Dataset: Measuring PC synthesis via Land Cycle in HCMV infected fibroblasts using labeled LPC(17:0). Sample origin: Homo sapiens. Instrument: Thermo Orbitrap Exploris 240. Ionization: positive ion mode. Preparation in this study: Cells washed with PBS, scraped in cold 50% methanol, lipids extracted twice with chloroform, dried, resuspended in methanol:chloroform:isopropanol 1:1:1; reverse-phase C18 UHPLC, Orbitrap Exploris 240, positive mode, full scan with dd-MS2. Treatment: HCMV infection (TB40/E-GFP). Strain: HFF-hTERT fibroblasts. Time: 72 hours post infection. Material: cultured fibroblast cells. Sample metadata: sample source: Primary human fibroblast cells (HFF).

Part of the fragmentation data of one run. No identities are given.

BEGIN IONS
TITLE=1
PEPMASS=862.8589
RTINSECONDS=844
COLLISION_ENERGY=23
189.804 1
202.066 2
278.882 2
283.718 1
465.959 1
578.587 3
601.982 1
862.858 100
END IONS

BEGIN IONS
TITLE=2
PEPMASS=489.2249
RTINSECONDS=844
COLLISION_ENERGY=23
73.964 1
84.958 1
199.857 1
296.851 1
297.893 1
377.187 2
400.983 1
408.191 1
418.995 1
433.250 2
489.225 100
END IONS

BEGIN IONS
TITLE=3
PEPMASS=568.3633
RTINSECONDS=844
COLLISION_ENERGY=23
105.982 58
149.054 63
198.222 63
470.347 71
483.272 100
END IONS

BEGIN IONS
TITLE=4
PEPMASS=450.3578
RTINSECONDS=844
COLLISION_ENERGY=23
78.007 75
89.093 75
181.062 96
207.772 75
225.961 87
234.792 79
304.139 76
408.810 100
430.807 94
END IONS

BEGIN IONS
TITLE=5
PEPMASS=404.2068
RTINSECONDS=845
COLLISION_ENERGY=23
145.157 76
237.061 67
245.058 87
359.963 73
404.210 100
END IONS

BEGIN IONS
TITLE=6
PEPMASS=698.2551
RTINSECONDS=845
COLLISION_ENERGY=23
102.128 100
196.078 20
208.073 20
221.084 49
225.042 19
239.095 49
245.299 18
292.168 20
295.104 75
299.062 23
369.123 53
397.331 35
500.027 22
509.456 37
525.922 21
537.488 35
END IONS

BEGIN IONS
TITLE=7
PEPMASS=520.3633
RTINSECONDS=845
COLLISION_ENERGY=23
58.901 86
60.065 81
86.973 83
157.000 100
196.088 94
341.724 82
END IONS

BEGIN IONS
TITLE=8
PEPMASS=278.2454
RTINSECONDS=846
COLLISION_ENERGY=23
57.007 13
112.843 13
149.023 48
177.799 13
182.904 13
202.795 13
208.938 19
278.245 100
END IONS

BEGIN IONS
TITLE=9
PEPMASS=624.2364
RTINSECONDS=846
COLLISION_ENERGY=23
126.919 75
150.945 92
193.917 87
295.104 100
372.698 86
563.014 96
END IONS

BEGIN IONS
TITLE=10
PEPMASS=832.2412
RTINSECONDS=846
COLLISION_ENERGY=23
110.925 7
118.134 7
193.969 7
221.085 15
239.095 14
281.051 14
299.063 28
336.684 6
355.070 100
359.029 17
415.036 9
429.088 18
489.061 8
503.109 9
END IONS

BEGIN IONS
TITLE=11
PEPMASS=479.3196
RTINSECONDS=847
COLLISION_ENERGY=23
202.066 100
237.057 52
252.937 47
307.170 48
421.159 59
469.515 64
END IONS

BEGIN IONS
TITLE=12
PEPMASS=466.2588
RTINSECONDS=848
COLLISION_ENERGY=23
56.059 77
64.046 79
105.030 77
107.967 81
213.092 75
237.954 78
258.227 85
381.168 97
423.356 81
435.065 95
457.142 100
END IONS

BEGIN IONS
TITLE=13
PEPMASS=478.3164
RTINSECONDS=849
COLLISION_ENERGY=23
53.069 96
177.905 92
214.786 93
232.076 89
374.820 97
411.707 100
END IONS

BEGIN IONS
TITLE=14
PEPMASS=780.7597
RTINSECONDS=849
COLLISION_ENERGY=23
91.971 38
97.889 37
102.128 46
184.073 100
448.221 34
END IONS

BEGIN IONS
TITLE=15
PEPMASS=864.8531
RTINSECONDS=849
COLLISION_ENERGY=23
98.864 16
102.127 100
421.002 18
754.065 22
809.805 18
END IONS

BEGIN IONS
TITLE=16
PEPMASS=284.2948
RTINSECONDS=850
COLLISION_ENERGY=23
284.295 100
END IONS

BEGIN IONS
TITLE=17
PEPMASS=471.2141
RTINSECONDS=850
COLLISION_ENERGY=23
62.974 3
88.016 3
117.124 3
151.843 3
202.066 6
212.259 3
237.133 4
405.322 4
454.344 3
471.214 100
END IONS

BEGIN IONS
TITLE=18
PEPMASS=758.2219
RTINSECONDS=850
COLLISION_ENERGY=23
103.084 4
149.045 10
167.055 7
184.074 10
221.085 17
225.043 9
239.095 19
281.051 34
293.131 4
295.103 8
299.062 100
341.017 8
355.070 41
359.028 40
369.122 8
415.036 37
429.089 83
429.124 7
430.092 4
471.537 4
503.107 54
758.221 7
END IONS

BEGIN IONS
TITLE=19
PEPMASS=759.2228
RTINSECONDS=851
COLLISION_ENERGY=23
149.045 10
184.074 18
202.066 13
221.085 24
239.096 17
281.052 31
282.052 19
299.061 100
300.062 60
342.018 10
355.071 34
356.071 28
359.029 31
360.030 21
391.356 14
415.038 23
416.036 36
429.089 42
430.090 43
503.107 40
504.108 66
759.227 13
END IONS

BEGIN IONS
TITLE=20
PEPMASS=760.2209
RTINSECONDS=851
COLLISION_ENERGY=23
149.045 18
184.073 76
202.066 23
221.085 30
239.095 35
281.052 35
283.049 25
299.062 100
300.063 39
301.059 62
355.070 32
357.069 29
359.029 33
361.026 25
415.037 32
417.035 27
429.089 32
430.089 34
431.088 71
503.107 23
504.110 25
505.106 77
END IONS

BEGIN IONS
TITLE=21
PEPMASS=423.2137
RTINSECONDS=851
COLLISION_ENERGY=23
99.038 1
133.086 2
163.829 1
246.052 1
283.176 1
423.214 100
END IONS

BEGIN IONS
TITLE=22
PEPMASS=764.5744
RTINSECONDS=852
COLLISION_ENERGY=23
89.972 5
90.924 6
94.904 5
102.128 100
117.932 4
132.917 5
184.073 9
202.089 9
276.324 4
309.126 5
388.244 5
483.049 6
522.742 5
556.751 6
607.393 11
663.454 23
END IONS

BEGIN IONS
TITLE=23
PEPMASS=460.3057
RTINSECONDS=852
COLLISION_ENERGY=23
85.897 100
179.897 86
233.076 83
265.767 81
293.139 90
319.398 85
406.464 88
END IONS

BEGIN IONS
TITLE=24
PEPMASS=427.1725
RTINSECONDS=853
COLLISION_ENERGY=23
88.012 2
123.032 2
124.008 2
155.143 2
293.069 2
326.241 2
427.172 100
END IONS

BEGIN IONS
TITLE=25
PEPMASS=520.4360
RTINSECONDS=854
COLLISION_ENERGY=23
76.064 91
108.915 100
142.027 100
198.215 92
413.876 89
END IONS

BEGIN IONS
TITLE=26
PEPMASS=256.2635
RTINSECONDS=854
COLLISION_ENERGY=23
256.186 1
256.263 100
END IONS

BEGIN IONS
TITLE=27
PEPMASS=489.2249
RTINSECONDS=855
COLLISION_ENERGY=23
109.855 1
110.096 1
153.936 1
201.822 1
205.043 1
297.027 1
348.368 1
377.189 2
418.995 2
428.034 1
433.250 2
489.225 100
END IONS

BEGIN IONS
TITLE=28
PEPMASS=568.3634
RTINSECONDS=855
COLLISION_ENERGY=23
84.030 37
250.309 43
311.096 37
483.272 100
END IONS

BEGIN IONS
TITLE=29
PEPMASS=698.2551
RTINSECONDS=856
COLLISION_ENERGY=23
78.012 16
78.054 15
102.128 100
120.014 15
221.085 35
230.246 15
239.095 32
291.958 16
295.103 46
358.267 17
369.122 48
509.456 55
537.487 27
669.643 16
END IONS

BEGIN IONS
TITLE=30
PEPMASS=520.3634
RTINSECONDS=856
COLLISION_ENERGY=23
132.019 87
220.896 100
244.760 77
319.264 80
325.404 79
462.890 83
465.125 95
END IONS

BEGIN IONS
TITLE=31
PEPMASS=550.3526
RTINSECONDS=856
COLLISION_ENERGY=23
128.947 89
223.089 92
275.952 100
373.961 97
END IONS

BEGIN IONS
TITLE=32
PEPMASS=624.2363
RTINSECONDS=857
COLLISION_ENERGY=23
76.032 96
166.914 81
239.095 94
255.140 95
255.157 98
337.410 100
389.048 94
END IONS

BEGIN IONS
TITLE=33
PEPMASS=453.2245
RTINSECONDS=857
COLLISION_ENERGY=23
51.991 4
57.070 7
57.954 3
58.986 4
79.016 3
81.070 4
85.101 4
95.085 3
148.059 3
155.143 4
158.871 3
159.129 3
183.175 4
285.747 4
323.198 3
397.657 3
417.322 4
453.224 100
END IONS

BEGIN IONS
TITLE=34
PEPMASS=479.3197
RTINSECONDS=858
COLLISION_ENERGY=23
68.928 87
99.027 82
134.927 86
421.159 88
429.452 100
END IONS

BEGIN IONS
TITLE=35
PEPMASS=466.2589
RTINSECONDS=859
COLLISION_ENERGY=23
254.217 94
398.677 100
END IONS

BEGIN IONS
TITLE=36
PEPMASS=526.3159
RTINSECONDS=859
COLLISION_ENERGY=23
86.866 16
87.063 17
95.983 17
133.086 33
227.142 19
327.202 43
441.223 100
491.553 22
END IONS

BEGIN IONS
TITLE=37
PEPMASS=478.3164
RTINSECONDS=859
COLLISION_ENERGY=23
56.938 78
76.892 83
80.906 85
108.998 75
115.867 85
227.213 100
237.774 81
END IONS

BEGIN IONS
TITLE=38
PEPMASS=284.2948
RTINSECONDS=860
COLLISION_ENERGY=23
284.295 100
END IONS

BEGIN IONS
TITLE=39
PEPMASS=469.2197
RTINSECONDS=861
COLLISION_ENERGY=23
66.087 3
202.059 4
321.905 3
469.219 100
END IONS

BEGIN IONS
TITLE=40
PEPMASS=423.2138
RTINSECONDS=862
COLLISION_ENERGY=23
72.023 1
89.060 1
164.023 1
423.214 100
END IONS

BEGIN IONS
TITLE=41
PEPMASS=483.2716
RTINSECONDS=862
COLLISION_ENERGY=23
52.921 13
55.895 13
107.967 41
111.911 12
151.960 13
156.825 13
177.112 21
302.288 13
333.227 14
399.178 100
426.511 18
452.830 15
467.359 28
END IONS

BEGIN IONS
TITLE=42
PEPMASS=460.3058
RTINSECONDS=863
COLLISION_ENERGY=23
128.038 91
261.978 81
264.710 74
267.998 100
398.807 94
446.960 84
END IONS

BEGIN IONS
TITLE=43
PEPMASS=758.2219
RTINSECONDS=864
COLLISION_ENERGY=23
149.045 12
157.024 4
167.056 5
184.074 8
221.085 15
225.043 10
239.095 17
281.051 39
295.103 4
299.062 100
341.018 8
355.070 36
359.029 31
415.036 38
429.089 60
503.107 46
563.070 4
758.224 8
END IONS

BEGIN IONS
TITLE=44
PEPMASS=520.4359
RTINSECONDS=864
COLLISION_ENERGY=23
152.009 92
324.961 90
395.153 99
477.979 83
517.415 100
END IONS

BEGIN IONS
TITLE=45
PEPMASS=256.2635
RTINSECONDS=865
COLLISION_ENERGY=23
256.186 1
256.263 100
END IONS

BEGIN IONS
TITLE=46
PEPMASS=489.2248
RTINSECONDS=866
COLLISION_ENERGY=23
54.909 1
58.936 1
58.988 1
68.971 1
96.078 1
222.993 1
329.729 1
377.188 2
407.410 1
414.711 1
433.250 1
436.235 1
489.225 100
END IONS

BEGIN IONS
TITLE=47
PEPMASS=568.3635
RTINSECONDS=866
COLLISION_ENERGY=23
158.180 49
450.779 55
483.271 100
491.419 47
532.780 46
END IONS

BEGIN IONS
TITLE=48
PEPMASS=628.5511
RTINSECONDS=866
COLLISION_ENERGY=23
120.891 100
162.204 93
209.156 88
222.987 90
296.313 86
453.359 97
END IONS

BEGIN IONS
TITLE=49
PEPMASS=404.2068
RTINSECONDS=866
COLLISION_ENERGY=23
87.924 89
187.222 94
187.838 88
311.895 88
404.212 100
END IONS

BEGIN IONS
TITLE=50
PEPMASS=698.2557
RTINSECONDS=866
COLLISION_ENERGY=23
80.948 14
102.128 100
133.900 16
143.881 12
151.043 13
221.084 23
239.095 27
242.227 13
275.935 13
295.103 29
299.062 17
369.122 32
453.393 13
457.801 14
481.425 18
498.699 13
509.456 48
537.489 34
END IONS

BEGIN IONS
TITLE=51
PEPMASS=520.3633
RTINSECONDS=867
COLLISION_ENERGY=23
83.011 100
98.925 86
150.957 93
192.027 83
300.279 95
END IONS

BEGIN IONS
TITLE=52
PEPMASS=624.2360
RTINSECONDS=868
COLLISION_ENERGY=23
77.042 65
292.800 71
295.103 100
END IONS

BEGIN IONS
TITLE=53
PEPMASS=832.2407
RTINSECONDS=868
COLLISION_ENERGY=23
96.096 7
221.084 13
239.095 16
281.051 10
299.062 49
355.070 100
377.659 8
415.037 18
429.089 26
503.111 9
812.660 8
817.667 8
END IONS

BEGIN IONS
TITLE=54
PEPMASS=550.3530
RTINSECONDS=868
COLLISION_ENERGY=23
183.159 55
202.089 100
413.934 56
END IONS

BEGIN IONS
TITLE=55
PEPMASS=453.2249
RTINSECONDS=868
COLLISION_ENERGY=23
64.038 3
81.070 5
119.046 3
156.034 3
277.698 4
295.014 3
453.224 100
END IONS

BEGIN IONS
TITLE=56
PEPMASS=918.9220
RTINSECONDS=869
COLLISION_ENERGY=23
112.141 2
163.172 2
168.941 2
201.963 2
202.066 3
297.808 2
333.073 2
393.337 2
452.700 3
607.501 2
918.921 100
END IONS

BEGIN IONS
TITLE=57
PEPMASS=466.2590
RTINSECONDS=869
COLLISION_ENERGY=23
71.989 63
107.967 78
198.060 60
199.952 66
251.899 60
290.943 56
316.725 68
373.100 64
377.449 65
381.167 100
END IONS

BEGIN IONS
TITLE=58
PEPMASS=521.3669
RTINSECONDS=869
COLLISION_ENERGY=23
240.173 88
386.234 99
463.793 100
475.304 99
END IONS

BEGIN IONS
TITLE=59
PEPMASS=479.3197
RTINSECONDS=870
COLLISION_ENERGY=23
74.896 98
154.117 87
185.051 90
349.162 100
END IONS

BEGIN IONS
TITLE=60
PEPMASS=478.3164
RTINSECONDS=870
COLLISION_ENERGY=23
62.064 100
86.007 88
88.087 88
115.978 87
118.081 88
129.940 87
210.118 74
294.039 81
358.045 97
425.452 91
END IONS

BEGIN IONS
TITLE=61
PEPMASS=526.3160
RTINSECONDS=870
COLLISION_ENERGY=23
104.058 19
107.966 18
120.898 17
131.153 14
139.834 15
146.194 15
177.113 16
233.025 19
261.092 15
273.814 18
276.081 15
281.344 19
327.201 29
441.225 100
517.486 17
END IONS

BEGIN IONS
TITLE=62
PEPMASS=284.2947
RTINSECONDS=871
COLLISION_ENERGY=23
284.295 100
END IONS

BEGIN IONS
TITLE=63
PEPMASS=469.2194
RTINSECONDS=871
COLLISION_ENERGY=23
85.105 3
280.807 3
469.220 100
END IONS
